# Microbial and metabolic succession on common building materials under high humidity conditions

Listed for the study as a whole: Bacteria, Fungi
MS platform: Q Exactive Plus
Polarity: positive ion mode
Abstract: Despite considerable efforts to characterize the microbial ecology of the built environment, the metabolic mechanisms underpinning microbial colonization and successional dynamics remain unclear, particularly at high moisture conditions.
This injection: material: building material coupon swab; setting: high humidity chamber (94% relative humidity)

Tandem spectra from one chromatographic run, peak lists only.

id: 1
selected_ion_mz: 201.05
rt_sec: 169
mz: [56.9663, 67.0559, 69.0351, 70.0668, 81.0350, 81.0716, 83.0509, 85.0301, 95.0873, 97.0301, 98.9771, 104.1086, 158.9985, 184.0657]
ab: [25, 41, 100, 33, 25, 34, 32, 53, 36, 28, 96, 47, 34, 42]

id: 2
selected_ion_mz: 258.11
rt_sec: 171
mz: [60.0823, 61.8948, 86.0979, 95.9039, 104.1087, 125.0016, 184.0740, 253.1907, 258.1122]
ab: [7, 4, 23, 4, 100, 11, 7, 6, 11]

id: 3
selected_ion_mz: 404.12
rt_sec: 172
mz: [56.9662, 84.0462, 130.0519, 136.9329, 148.0625, 149.0468, 150.0463, 151.0260, 151.0439, 152.0262, 153.0234, 154.9438, 360.2433, 361.2433]
ab: [12, 20, 11, 20, 11, 100, 32, 51, 16, 15, 12, 16, 18, 33]

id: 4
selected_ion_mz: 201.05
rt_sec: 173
mz: [56.9664, 67.0559, 69.0351, 70.0668, 81.0352, 81.0716, 85.0302, 88.0773, 95.0873, 97.0303, 98.9772, 104.1089, 158.9982, 184.0662]
ab: [26, 32, 92, 44, 28, 28, 50, 38, 32, 29, 100, 42, 47, 46]

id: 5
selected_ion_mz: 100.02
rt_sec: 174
mz: [53.0400, 55.0557, 55.9028, 68.9987, 69.0351, 71.0508, 72.8808, 80.9756, 81.0715, 83.0872, 89.9754]
ab: [10, 25, 9, 11, 100, 25, 15, 13, 20, 18, 16]

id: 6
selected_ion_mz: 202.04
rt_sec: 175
mz: [67.0558, 70.0666, 79.0557, 81.0715, 83.0508, 93.0715, 95.0872, 104.1087, 136.9327, 154.9433, 156.9760, 170.9158, 172.9550, 184.0659]
ab: [85, 51, 53, 59, 52, 58, 70, 68, 77, 100, 55, 64, 52, 45]

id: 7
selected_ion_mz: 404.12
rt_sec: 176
mz: [84.0459, 136.9331, 149.0468, 150.0461, 151.0261, 151.0440, 152.0264, 153.0225, 154.9439, 167.0578, 169.0371, 305.0336, 360.2417, 361.2434]
ab: [11, 13, 100, 29, 52, 15, 13, 11, 5, 15, 5, 7, 37, 34]

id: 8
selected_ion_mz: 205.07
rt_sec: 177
mz: [60.0823, 68.0510, 84.0460, 85.0301, 86.0335, 89.9766, 118.0672, 136.9332, 138.0569, 146.0621, 149.0253, 154.9434, 188.0731, 205.0714]
ab: [10, 4, 5, 100, 5, 4, 11, 16, 6, 5, 18, 4, 13, 14]

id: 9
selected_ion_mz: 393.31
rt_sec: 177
mz: [64.9432, 69.0352, 72.8812, 98.9860, 104.1089, 113.8766, 149.0253, 150.0288, 154.9438, 160.0633, 183.0891, 196.9636, 279.8382]
ab: [4, 7, 5, 100, 11, 6, 31, 6, 5, 5, 4, 6, 5]

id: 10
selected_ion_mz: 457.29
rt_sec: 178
mz: [84.0463, 89.9756, 113.8734, 120.0465, 136.0634, 180.9073, 195.1012, 242.8639, 260.8741, 261.8742, 278.8849, 279.8853, 358.8518, 439.9720]
ab: [7, 5, 7, 7, 5, 6, 5, 10, 100, 11, 71, 9, 10, 6]

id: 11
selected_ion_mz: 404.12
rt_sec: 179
mz: [136.9333, 149.0468, 150.0468, 151.0262, 151.0444, 152.0271, 153.0226, 154.9444, 167.0578, 169.0371, 324.9333, 360.2421, 361.2441, 362.2433]
ab: [6, 100, 28, 52, 17, 13, 4, 3, 7, 7, 3, 33, 32, 12]

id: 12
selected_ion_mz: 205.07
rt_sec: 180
mz: [56.9663, 60.0824, 84.0461, 85.0302, 97.0302, 118.0667, 136.9330, 138.0573, 142.0520, 146.0624, 149.0252, 154.9439, 188.0735, 205.0720]
ab: [4, 15, 13, 100, 4, 5, 30, 12, 4, 6, 28, 16, 11, 14]

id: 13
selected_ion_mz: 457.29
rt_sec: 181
mz: [62.9245, 63.9583, 98.9857, 113.8761, 180.9081, 242.8641, 248.7698, 260.8740, 261.8747, 278.8858, 279.8896, 358.8511, 419.7512, 430.9503]
ab: [3, 3, 6, 4, 5, 9, 3, 100, 8, 50, 5, 16, 5, 4]

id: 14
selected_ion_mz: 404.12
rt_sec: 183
mz: [73.0483, 149.0466, 150.0462, 151.0259, 151.0444, 152.0264, 153.0220, 162.1631, 167.0565, 169.0364, 306.8427, 360.2396, 361.2421, 362.2393]
ab: [4, 100, 24, 70, 13, 15, 4, 4, 6, 5, 4, 27, 34, 5]

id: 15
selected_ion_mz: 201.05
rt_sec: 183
mz: [57.0713, 67.0559, 69.0351, 70.0667, 81.0716, 83.0508, 85.0302, 88.0775, 95.0873, 102.0931, 123.0826, 136.9330, 154.9436, 172.9541]
ab: [17, 30, 32, 14, 23, 16, 19, 27, 26, 15, 16, 69, 100, 36]

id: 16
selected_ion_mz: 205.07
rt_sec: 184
mz: [60.0822, 84.0462, 85.0301, 96.0461, 118.0673, 120.0909, 126.0573, 136.9330, 138.0569, 146.0623, 149.0256, 154.9438, 188.0733, 205.0706]
ab: [22, 6, 100, 6, 8, 5, 6, 36, 9, 9, 35, 26, 9, 9]

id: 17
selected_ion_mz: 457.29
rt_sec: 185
mz: [72.8787, 89.9653, 98.9858, 113.8719, 180.9072, 190.1546, 242.8641, 260.8739, 261.8760, 278.8849, 358.8488, 396.3318, 412.9702, 424.3035]
ab: [3, 3, 5, 3, 4, 3, 17, 100, 13, 58, 22, 3, 3, 4]

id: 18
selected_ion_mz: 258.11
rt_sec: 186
mz: [60.0821, 86.0982, 104.1087, 125.0016, 184.0764, 184.1878, 258.1120]
ab: [11, 17, 100, 23, 7, 2, 15]

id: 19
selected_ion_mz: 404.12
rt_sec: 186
mz: [98.9856, 113.8741, 136.9330, 149.0468, 150.0473, 151.0261, 151.0438, 152.0262, 167.0572, 169.0374, 306.8392, 360.2417, 361.2444, 362.2403]
ab: [6, 4, 7, 100, 33, 61, 14, 21, 12, 6, 5, 26, 30, 7]

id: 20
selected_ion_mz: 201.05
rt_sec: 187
mz: [57.0713, 67.0558, 69.0351, 69.0715, 81.0714, 83.0508, 85.0299, 88.0773, 95.0872, 102.0930, 136.9329, 137.0980, 154.9435, 172.9543]
ab: [18, 18, 31, 17, 19, 10, 17, 23, 25, 9, 80, 17, 100, 36]

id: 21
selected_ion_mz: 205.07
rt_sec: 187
mz: [57.0714, 60.0823, 84.0461, 85.0301, 86.0335, 96.0460, 114.0569, 136.9328, 138.0570, 149.0249, 154.9440, 160.0630, 188.0735, 205.0710]
ab: [5, 15, 5, 100, 5, 4, 5, 33, 8, 44, 23, 4, 5, 14]

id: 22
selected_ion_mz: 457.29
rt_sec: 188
mz: [85.0302, 89.9765, 98.9859, 180.9076, 242.8647, 260.8742, 261.8762, 278.8847, 279.8855, 340.8754, 358.8510, 358.8938]
ab: [3, 3, 7, 6, 12, 100, 16, 65, 6, 3, 23, 3]

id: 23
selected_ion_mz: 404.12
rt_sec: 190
mz: [64.9024, 72.8822, 98.9861, 136.9332, 149.0468, 150.0479, 151.0261, 151.0442, 152.0271, 169.0370, 360.2427, 361.2418, 362.2418]
ab: [4, 5, 8, 6, 100, 29, 45, 21, 5, 7, 32, 39, 7]

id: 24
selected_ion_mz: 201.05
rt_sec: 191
mz: [55.0557, 57.0714, 67.0558, 69.0351, 69.0715, 71.0507, 81.0716, 85.0301, 88.0774, 95.0869, 102.0931, 136.9329, 154.9435, 172.9543]
ab: [12, 14, 21, 33, 13, 11, 15, 16, 24, 20, 12, 79, 100, 38]

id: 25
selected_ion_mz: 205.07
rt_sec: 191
mz: [57.0715, 60.0458, 60.0823, 84.0463, 85.0302, 113.8784, 118.0670, 136.9332, 138.0567, 146.0627, 149.0251, 154.9435, 188.0729, 205.0721]
ab: [4, 4, 15, 5, 100, 4, 5, 32, 14, 7, 47, 24, 5, 5]

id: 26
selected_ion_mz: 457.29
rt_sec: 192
mz: [69.0352, 85.0304, 98.9861, 113.8744, 180.9079, 242.8648, 260.8740, 261.8746, 278.8843, 279.8858, 358.8482, 455.5008]
ab: [4, 5, 4, 4, 15, 15, 100, 10, 52, 4, 22, 4]

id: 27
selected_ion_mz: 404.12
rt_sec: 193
mz: [98.9864, 112.0525, 149.0467, 150.0463, 151.0261, 151.0440, 152.0265, 153.0233, 167.0580, 169.0373, 336.2782, 360.2410, 361.2425, 362.2406]
ab: [3, 4, 100, 28, 36, 7, 6, 4, 6, 4, 4, 49, 44, 15]

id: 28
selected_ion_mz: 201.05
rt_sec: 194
mz: [55.0557, 56.0508, 67.0559, 69.0351, 69.0715, 81.0714, 83.0509, 88.0775, 95.0873, 102.0933, 119.0877, 136.9330, 154.9436, 172.9546]
ab: [9, 8, 9, 31, 11, 21, 12, 10, 25, 11, 8, 97, 100, 32]

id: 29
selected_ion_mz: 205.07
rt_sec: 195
mz: [57.0714, 60.0823, 84.0458, 85.0301, 89.9736, 96.0462, 113.8736, 136.9329, 138.0569, 149.0252, 154.9437, 178.8427, 188.0724, 205.0701]
ab: [5, 8, 5, 100, 4, 4, 5, 31, 6, 40, 19, 4, 8, 15]

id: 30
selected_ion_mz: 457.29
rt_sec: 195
mz: [85.0301, 98.9859, 109.0304, 127.0409, 180.9078, 210.2359, 242.8648, 258.8794, 260.8733, 261.0399, 261.8756, 278.8846, 358.8524, 359.8504]
ab: [5, 51, 6, 6, 20, 5, 20, 6, 100, 5, 18, 70, 20, 5]

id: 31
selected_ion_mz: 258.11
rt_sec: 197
mz: [60.0824, 86.0982, 104.1088, 105.1125, 125.0017, 184.0757, 258.1132]
ab: [9, 15, 100, 3, 17, 8, 16]

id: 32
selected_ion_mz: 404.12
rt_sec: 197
mz: [97.0301, 112.0523, 113.8727, 149.0469, 150.0469, 151.0259, 151.0439, 152.0274, 167.0574, 169.0368, 360.2397, 361.2435, 362.2426, 386.0189]
ab: [5, 24, 5, 100, 30, 36, 17, 5, 6, 8, 35, 38, 14, 5]

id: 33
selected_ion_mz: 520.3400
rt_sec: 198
mz: [69.0350, 73.0484, 81.0353, 85.0301, 98.9859, 99.0460, 109.0302, 127.0407, 149.0470, 207.0087, 225.0185, 243.0298, 426.3659, 463.1659]
ab: [8, 11, 16, 18, 100, 8, 27, 41, 4, 10, 3, 9, 3, 3]

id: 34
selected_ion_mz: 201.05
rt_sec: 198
mz: [57.0713, 67.0558, 69.0351, 71.0509, 83.0507, 85.0297, 88.0774, 95.0873, 98.9775, 111.0456, 113.8769, 136.9328, 154.9435, 172.9548]
ab: [14, 26, 15, 8, 8, 8, 33, 12, 8, 8, 9, 100, 68, 17]

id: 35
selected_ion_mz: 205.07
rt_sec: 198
mz: [57.0713, 60.0824, 84.0458, 85.0301, 86.0335, 121.0302, 136.0644, 136.9327, 138.0569, 149.0251, 154.9434, 172.9544, 188.0732, 205.0710]
ab: [7, 15, 4, 100, 3, 3, 4, 31, 6, 35, 20, 9, 4, 7]

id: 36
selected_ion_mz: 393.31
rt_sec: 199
mz: [69.0351, 74.0253, 85.0302, 86.0981, 88.0411, 97.0302, 98.9859, 104.1087, 109.0304, 127.0410, 134.0466, 149.0257, 150.0292, 251.7425]
ab: [5, 7, 4, 5, 13, 4, 100, 5, 7, 6, 22, 16, 5, 4]

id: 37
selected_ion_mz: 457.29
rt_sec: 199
mz: [81.0350, 85.0300, 98.9858, 109.0303, 127.0408, 180.9077, 242.8648, 260.8734, 261.0401, 261.8750, 278.8861, 283.1574, 325.1552, 358.8540]
ab: [8, 18, 100, 23, 27, 6, 6, 50, 6, 10, 39, 6, 6, 9]

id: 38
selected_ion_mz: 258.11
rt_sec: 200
mz: [60.0824, 86.0982, 104.1088, 105.1123, 125.0016, 184.0760, 258.1132]
ab: [11, 19, 100, 2, 20, 7, 14]

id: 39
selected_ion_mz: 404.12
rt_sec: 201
mz: [97.0302, 98.9860, 112.0523, 136.9323, 149.0467, 150.0471, 151.0259, 151.0441, 152.0261, 167.0576, 169.0368, 360.2386, 361.2437, 362.2412]
ab: [64, 53, 46, 5, 100, 22, 59, 17, 15, 16, 7, 25, 27, 7]

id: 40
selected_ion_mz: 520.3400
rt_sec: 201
mz: [69.0353, 73.0484, 81.0352, 85.0302, 97.0301, 98.9859, 99.0459, 109.0302, 127.0408, 207.0077, 225.0187, 243.0295, 261.0406, 281.0557]
ab: [11, 7, 14, 14, 5, 100, 5, 39, 32, 9, 5, 12, 8, 2]

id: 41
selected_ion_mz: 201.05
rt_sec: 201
mz: [55.0556, 57.0713, 67.0557, 69.0349, 69.0712, 85.0300, 88.0773, 95.0870, 102.0929, 104.1083, 113.8758, 136.9327, 154.9437, 172.9550]
ab: [12, 14, 29, 38, 10, 15, 26, 14, 10, 12, 12, 99, 100, 29]

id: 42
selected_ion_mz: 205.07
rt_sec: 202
mz: [60.0459, 60.0823, 72.8826, 84.0460, 85.0301, 89.9760, 94.9861, 136.9334, 138.0562, 145.0511, 149.0251, 154.9437, 156.8579]
ab: [4, 9, 5, 5, 100, 6, 4, 24, 5, 6, 36, 17, 5]

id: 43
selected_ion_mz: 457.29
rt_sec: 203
mz: [64.0384, 82.9047, 85.0299, 98.9859, 109.0304, 113.8776, 127.0412, 207.9043, 260.8755, 261.0404, 278.8858, 422.8040]
ab: [5, 6, 7, 100, 10, 10, 7, 6, 24, 8, 10, 8]

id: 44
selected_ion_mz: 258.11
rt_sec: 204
mz: [60.0823, 86.0980, 104.1088, 110.0807, 113.8762, 124.9341, 125.0014, 162.1128, 218.8753, 245.1170, 258.1133]
ab: [6, 12, 100, 2, 3, 3, 15, 3, 3, 3, 14]

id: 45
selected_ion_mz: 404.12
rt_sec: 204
mz: [69.0351, 97.0302, 98.0336, 98.9859, 112.0523, 136.9330, 149.0469, 150.0478, 151.0260, 151.0441, 152.0263, 173.0235, 360.2422, 361.2452]
ab: [9, 100, 5, 90, 49, 8, 52, 14, 32, 8, 8, 14, 9, 16]

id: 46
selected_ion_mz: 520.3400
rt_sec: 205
mz: [69.0350, 73.0485, 81.0351, 85.0302, 97.0300, 98.9859, 99.0461, 109.0303, 127.0405, 137.0483, 149.0472, 207.0086, 243.0301, 261.0414]
ab: [10, 4, 19, 13, 9, 100, 3, 41, 26, 3, 3, 9, 5, 5]

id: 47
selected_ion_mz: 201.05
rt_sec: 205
mz: [57.0713, 67.0558, 69.0352, 69.0715, 81.0716, 85.0300, 88.0773, 95.0872, 98.9771, 98.9859, 102.0931, 136.9328, 154.9438, 172.9546]
ab: [22, 25, 57, 19, 30, 20, 29, 28, 19, 23, 21, 76, 100, 35]

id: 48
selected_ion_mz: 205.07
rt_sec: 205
mz: [57.0714, 60.0823, 65.0403, 72.8795, 85.0302, 98.9859, 113.8718, 118.0674, 136.0639, 136.9333, 138.0569, 149.0253, 154.9438, 188.0728]
ab: [5, 15, 3, 3, 100, 5, 4, 3, 4, 25, 4, 29, 11, 3]

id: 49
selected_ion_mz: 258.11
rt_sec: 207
mz: [60.0824, 86.0982, 98.9861, 104.1088, 105.1124, 125.0016, 184.0766, 258.1133]
ab: [9, 17, 2, 100, 2, 20, 7, 16]

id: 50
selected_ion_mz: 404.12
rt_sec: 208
mz: [69.0350, 97.0302, 98.9859, 112.0524, 149.0469, 150.0467, 151.0262, 151.0441, 154.9438, 167.0576, 173.0232, 360.2400, 361.2430, 362.2413]
ab: [8, 91, 100, 74, 60, 22, 20, 10, 7, 10, 16, 11, 17, 7]

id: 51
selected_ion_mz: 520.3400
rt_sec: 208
mz: [69.0350, 73.0484, 81.0354, 85.0301, 97.0300, 98.9859, 99.0457, 109.0302, 127.0409, 137.0476, 149.0466, 207.0080, 243.0298, 261.0407]
ab: [9, 7, 22, 15, 11, 100, 6, 40, 29, 5, 2, 8, 9, 6]

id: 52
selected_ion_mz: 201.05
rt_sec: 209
mz: [57.0714, 67.0558, 69.0351, 69.0714, 71.0506, 81.0716, 88.0773, 95.0872, 98.9771, 98.9859, 102.0932, 136.9329, 154.9434, 172.9549]
ab: [36, 31, 47, 21, 20, 25, 38, 31, 21, 33, 22, 70, 100, 34]

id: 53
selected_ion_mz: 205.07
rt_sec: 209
mz: [57.0713, 60.0822, 85.0301, 86.0334, 98.9859, 113.8747, 121.0303, 136.9327, 138.0564, 144.1042, 146.0625, 149.0251, 154.9437, 205.0715]
ab: [9, 14, 100, 4, 8, 3, 3, 23, 3, 3, 4, 37, 16, 9]

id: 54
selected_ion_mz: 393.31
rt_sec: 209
mz: [74.0254, 84.0462, 88.0411, 97.0302, 98.9860, 109.0303, 130.0521, 133.0627, 134.0462, 136.9327, 148.0626, 149.0256, 150.0291, 154.9441]
ab: [42, 56, 40, 41, 100, 16, 32, 18, 56, 17, 34, 46, 17, 32]

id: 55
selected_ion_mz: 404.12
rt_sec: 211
mz: [69.0350, 97.0302, 98.0337, 98.9859, 112.0524, 136.9330, 149.0470, 150.0470, 151.0261, 151.0437, 154.9442, 173.0231, 360.2402, 361.2432]
ab: [8, 81, 3, 78, 100, 8, 38, 14, 18, 4, 6, 15, 15, 18]

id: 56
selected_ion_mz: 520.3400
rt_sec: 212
mz: [69.0350, 73.0484, 81.0351, 85.0300, 97.0299, 98.9859, 109.0301, 119.9062, 127.0405, 129.8280, 149.0469, 207.0084, 243.0284, 455.5038]
ab: [9, 9, 23, 13, 9, 100, 35, 2, 28, 2, 3, 4, 4, 3]

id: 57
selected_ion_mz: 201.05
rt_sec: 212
mz: [57.0712, 67.0558, 69.0350, 69.0715, 83.0507, 85.0300, 88.0772, 95.0873, 98.9769, 98.9859, 129.0567, 136.9331, 154.9433, 184.0655]
ab: [14, 20, 58, 20, 15, 41, 22, 18, 19, 47, 15, 75, 100, 17]

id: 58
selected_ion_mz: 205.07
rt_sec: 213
mz: [57.0712, 60.0821, 76.9656, 85.0300, 89.9755, 98.9858, 136.9328, 138.0575, 149.0254, 154.9440, 188.0731, 188.8759, 205.0705]
ab: [5, 6, 6, 100, 6, 11, 8, 8, 25, 7, 7, 6, 8]

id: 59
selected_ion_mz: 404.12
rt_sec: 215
mz: [69.0351, 97.0302, 98.0336, 98.9859, 112.0523, 149.0469, 150.0474, 151.0261, 151.0441, 154.9441, 167.0580, 173.0229, 360.2427, 361.2439]
ab: [5, 56, 4, 58, 100, 26, 7, 14, 5, 5, 2, 11, 8, 8]

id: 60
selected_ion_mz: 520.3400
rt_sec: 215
mz: [69.0350, 73.0484, 81.0352, 85.0300, 98.9860, 99.0455, 109.0301, 113.8756, 127.0408, 207.0081, 225.0191, 243.0295, 261.0408, 450.2010]
ab: [12, 5, 21, 14, 100, 5, 37, 4, 23, 5, 4, 5, 6, 3]

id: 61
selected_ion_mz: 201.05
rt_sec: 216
mz: [57.0713, 67.0557, 69.0352, 74.0616, 83.0509, 85.0301, 88.0774, 95.0874, 98.9859, 127.0172, 136.9329, 154.9437, 172.9547, 182.9760]
ab: [7, 7, 12, 7, 6, 7, 11, 6, 100, 10, 20, 20, 7, 6]

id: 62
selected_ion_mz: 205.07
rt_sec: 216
mz: [57.0714, 60.0823, 72.8814, 85.0301, 89.9771, 113.8772, 136.9332, 138.0568, 149.0256]
ab: [9, 5, 6, 100, 7, 7, 6, 8, 41]

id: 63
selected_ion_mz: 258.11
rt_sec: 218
mz: [60.0822, 86.0983, 98.9858, 104.1088, 113.8777, 125.0016, 184.0763, 258.1126]
ab: [8, 18, 3, 100, 3, 16, 4, 20]

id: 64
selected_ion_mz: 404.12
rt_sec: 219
mz: [69.0351, 95.0258, 97.0301, 98.9859, 112.0523, 136.9335, 149.0468, 150.0465, 151.0261, 151.0443, 154.9439, 173.0238, 360.2422, 361.2421]
ab: [4, 4, 44, 47, 100, 4, 17, 6, 10, 3, 3, 6, 6, 8]

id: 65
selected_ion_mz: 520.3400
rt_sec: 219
mz: [69.0352, 73.0483, 81.0352, 85.0301, 97.0303, 98.9859, 109.0303, 127.0409, 137.0477, 243.0295, 251.9038, 261.0393, 281.0565, 292.8362]
ab: [5, 6, 20, 14, 5, 100, 42, 22, 3, 6, 3, 5, 4, 3]

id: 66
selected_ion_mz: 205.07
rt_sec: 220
mz: [55.9210, 57.0714, 60.0823, 72.8813, 76.9620, 85.0302, 86.0335, 98.9862, 111.9688, 113.8754, 136.9327, 138.0575, 149.0254, 205.0717]
ab: [4, 10, 7, 7, 5, 100, 6, 23, 5, 7, 7, 7, 53, 12]

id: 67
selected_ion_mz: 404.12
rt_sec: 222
mz: [97.0301, 98.9859, 100.9902, 112.0523, 127.0172, 149.0468, 150.0481, 151.0262, 173.0236, 201.0551, 203.0592, 360.2422, 361.2439]
ab: [32, 54, 8, 100, 7, 16, 4, 6, 4, 3, 3, 5, 5]

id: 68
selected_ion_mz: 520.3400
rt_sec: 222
mz: [69.0350, 73.0484, 81.0352, 85.0303, 97.0302, 98.9859, 109.0303, 113.8775, 127.0406, 149.0463, 207.0077, 243.0284, 261.0388, 281.0555]
ab: [8, 10, 18, 15, 8, 100, 36, 3, 24, 3, 4, 3, 4, 8]

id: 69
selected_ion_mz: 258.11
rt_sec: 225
mz: [60.0823, 73.9328, 86.0982, 98.9857, 104.1087, 113.8703, 113.8773, 125.0018, 148.9441, 184.0760]
ab: [8, 2, 19, 3, 100, 3, 3, 24, 2, 11]

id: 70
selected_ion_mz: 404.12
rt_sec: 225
mz: [97.0302, 98.9859, 100.9903, 112.0523, 127.0172, 129.0215, 149.0469, 150.0462, 151.0260, 201.0547, 203.0597, 223.0372, 360.2418, 361.2421]
ab: [20, 79, 20, 100, 16, 6, 22, 8, 11, 7, 6, 5, 6, 7]

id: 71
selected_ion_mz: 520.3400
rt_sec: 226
mz: [69.0351, 72.8790, 73.0483, 81.0351, 85.0300, 89.9743, 97.0299, 98.9858, 109.0302, 127.0409, 136.0632, 149.0469, 261.0403, 281.0544]
ab: [4, 5, 21, 16, 14, 5, 6, 100, 31, 22, 5, 8, 5, 6]

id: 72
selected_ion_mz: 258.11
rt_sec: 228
mz: [60.0823, 71.0739, 86.0981, 89.9734, 104.1087, 113.8730, 125.0016, 125.0561, 133.0342, 184.0752, 186.8143, 258.1129]
ab: [5, 3, 19, 4, 100, 4, 21, 4, 4, 6, 4, 17]

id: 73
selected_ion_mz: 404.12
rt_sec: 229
mz: [97.0302, 98.9860, 100.9901, 112.0523, 127.0175, 129.0216, 149.0469, 150.0469, 151.0263, 152.0261, 201.0544, 203.0597, 360.2417, 361.2423]
ab: [15, 66, 18, 100, 12, 6, 21, 7, 13, 5, 6, 5, 5, 6]

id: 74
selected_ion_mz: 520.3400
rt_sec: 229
mz: [69.0351, 73.0484, 84.0462, 85.0301, 97.0301, 98.9859, 109.0303, 127.0409, 136.0634, 149.0470, 225.0182, 281.0556, 455.4969, 477.4327]
ab: [10, 28, 8, 8, 14, 100, 35, 9, 11, 16, 8, 11, 8, 8]

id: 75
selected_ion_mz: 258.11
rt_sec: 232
mz: [60.0823, 86.0981, 89.9750, 98.9860, 104.1087, 113.8734, 125.0018, 150.0454, 184.0754, 198.7673, 258.1138]
ab: [13, 22, 2, 3, 100, 3, 25, 2, 4, 2, 13]

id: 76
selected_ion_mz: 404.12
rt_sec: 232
mz: [97.0302, 98.9860, 100.9901, 112.0524, 127.0173, 129.0215, 149.0465, 150.0477, 151.0262, 201.0540, 203.0600, 223.0369, 360.2419, 361.2436]
ab: [11, 47, 18, 100, 13, 3, 16, 8, 8, 6, 3, 6, 7, 3]

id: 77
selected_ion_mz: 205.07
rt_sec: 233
mz: [57.0713, 60.0824, 69.9187, 81.0715, 85.0300, 89.9760, 100.8857, 121.0301, 136.9337, 138.0565, 149.0251, 193.9027, 205.0694]
ab: [13, 9, 5, 8, 100, 6, 5, 9, 25, 8, 86, 6, 8]

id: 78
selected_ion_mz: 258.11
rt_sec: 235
mz: [60.0824, 86.0982, 98.9859, 104.1088, 125.0017, 184.0757, 258.1129]
ab: [8, 19, 3, 100, 21, 8, 16]

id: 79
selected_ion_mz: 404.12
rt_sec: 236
mz: [97.0301, 98.9858, 100.9901, 112.0522, 127.0173, 136.9329, 149.0466, 150.0472, 151.0259, 169.0368, 201.0544, 223.0373, 360.2431, 361.2454]
ab: [9, 48, 16, 100, 8, 3, 23, 7, 19, 4, 3, 6, 3, 3]

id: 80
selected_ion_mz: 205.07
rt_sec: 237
mz: [57.0714, 60.0822, 76.9509, 85.0300, 89.9784, 121.0301, 136.9328, 138.0575, 146.0621, 149.0251, 154.9434, 205.0703]
ab: [10, 9, 4, 100, 6, 6, 10, 7, 6, 88, 8, 11]

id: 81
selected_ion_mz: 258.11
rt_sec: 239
mz: [60.0823, 86.0981, 104.1088, 125.0016, 184.0754, 258.1129]
ab: [9, 17, 100, 18, 7, 18]

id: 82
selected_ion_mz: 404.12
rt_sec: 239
mz: [97.0302, 98.9860, 100.9902, 112.0523, 127.0171, 149.0468, 150.0483, 151.0264, 167.0576, 201.0548, 203.0597, 223.0374, 360.2403, 361.2442]
ab: [10, 46, 15, 100, 10, 25, 6, 16, 3, 3, 6, 8, 11, 10]

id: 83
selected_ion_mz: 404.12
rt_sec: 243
mz: [97.0303, 98.9859, 100.9903, 112.0523, 127.0175, 149.0468, 150.0472, 151.0260, 151.0437, 152.0269, 201.0550, 223.0379, 360.2420, 361.2415]
ab: [12, 55, 15, 100, 17, 28, 8, 18, 3, 6, 7, 9, 7, 10]

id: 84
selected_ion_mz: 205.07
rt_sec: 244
mz: [57.0713, 60.0821, 85.0302, 86.0335, 89.9780, 121.0302, 136.9332, 138.0565, 146.0615, 149.0251, 154.9440, 181.1133, 194.1272, 205.0713]
ab: [14, 16, 100, 4, 4, 6, 8, 4, 5, 75, 5, 3, 3, 7]

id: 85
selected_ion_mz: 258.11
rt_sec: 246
mz: [60.0822, 86.0982, 104.1087, 125.0016, 184.0758, 258.1123]
ab: [8, 15, 100, 17, 9, 15]

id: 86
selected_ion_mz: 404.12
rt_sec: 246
mz: [97.0301, 98.9859, 100.9901, 112.0523, 127.0173, 129.0217, 136.0640, 149.0469, 150.0476, 151.0262, 152.0266, 223.0371, 360.2416, 361.2423]
ab: [9, 60, 19, 100, 15, 7, 7, 36, 9, 23, 7, 10, 9, 11]

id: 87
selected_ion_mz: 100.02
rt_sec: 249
mz: [53.0400, 55.0193, 55.0558, 58.0665, 59.0506, 64.9125, 69.0350, 71.0505, 79.0559, 81.0717, 82.0749, 83.0508, 83.0872]
ab: [8, 10, 100, 8, 17, 6, 46, 26, 9, 82, 9, 80, 35]

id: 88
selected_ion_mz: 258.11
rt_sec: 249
mz: [60.0824, 86.0981, 104.1088, 125.0017, 184.0755, 258.1124]
ab: [9, 16, 100, 15, 7, 24]

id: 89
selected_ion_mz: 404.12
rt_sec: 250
mz: [97.0303, 98.9858, 100.9903, 112.0523, 127.0174, 149.0468, 150.0465, 151.0262, 151.0435, 167.0576, 223.0378, 283.0464, 360.2414, 361.2445]
ab: [9, 45, 14, 100, 12, 52, 14, 21, 10, 9, 15, 8, 13, 11]

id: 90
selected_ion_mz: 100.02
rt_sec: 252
mz: [51.0783, 55.0194, 55.0557, 59.0507, 69.0350, 71.0506, 81.0715, 83.0508, 83.0872]
ab: [10, 17, 100, 12, 73, 18, 78, 31, 58]

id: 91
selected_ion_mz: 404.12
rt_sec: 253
mz: [97.0303, 98.9859, 100.9901, 112.0523, 127.0176, 136.0637, 149.0468, 150.0467, 151.0260, 151.0443, 152.0262, 223.0374, 360.2400, 361.2428]
ab: [10, 25, 10, 100, 6, 3, 41, 12, 25, 5, 6, 9, 15, 11]
